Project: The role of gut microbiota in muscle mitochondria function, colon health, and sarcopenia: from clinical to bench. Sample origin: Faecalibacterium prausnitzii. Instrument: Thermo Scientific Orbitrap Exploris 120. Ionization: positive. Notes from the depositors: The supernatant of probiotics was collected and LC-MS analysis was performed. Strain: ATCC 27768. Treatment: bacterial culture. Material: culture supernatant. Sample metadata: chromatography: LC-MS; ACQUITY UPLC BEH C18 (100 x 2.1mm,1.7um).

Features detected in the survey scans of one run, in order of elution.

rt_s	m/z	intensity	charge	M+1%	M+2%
141	606.4	3.3e5	-	-	-
141	596.7	3.3e5	-	-	-
141	736.5	3.3e5	-	-	-
141	646.4	3.2e5	-	-	-
141	172.1	3.0e5	-	-	-
141	471.2	3.0e5	-	-	-
141	814.5	2.9e5	-	-	-
141	842.0	2.7e5	-	-	-
142	477.3	3.0e6	1	34	-
142	550.3	2.5e6	-	-	-
142	564.3	2.3e6	-	-	-
142	166.1	1.7e6	-	-	-
142	340.2	1.3e6	-	-	-
142	677.4	1.0e6	-	-	-
142	610.3	9.7e5	1	35	-
142	597.4	9.4e5	-	-	-
142	338.2	7.4e5	1	34	-
142	588.3	7.1e5	-	-	-
142	709.4	7.0e5	-	-	-
142	406.2	6.8e5	-	-	-
142	472.3	4.4e5	-	-	-
142	611.1	4.2e5	-	-	-
142	693.4	4.0e5	-	-	-
142	371.2	3.8e5	-	-	-
142	863.5	3.7e5	-	-	-
142	626.1	3.5e5	-	-	-
142	667.4	3.5e5	-	-	-
142	761.0	3.4e5	-	-	-
142	738.9	3.3e5	-	-	-
142	611.7	2.7e5	-	-	-
142	708.4	2.3e5	-	-	-
143	231.2	2.4e6	-	-	-
143	493.2	2.3e6	-	-	-
143	988.5	2.1e6	1	70	-
143	483.2	1.5e6	-	-	-
143	120.1	1.4e6	-	-	-
143	590.3	1.2e6	1	40	-
143	521.2	9.9e5	-	-	-
143	543.2	8.3e5	-	-	-
143	674.3	7.7e5	-	-	-
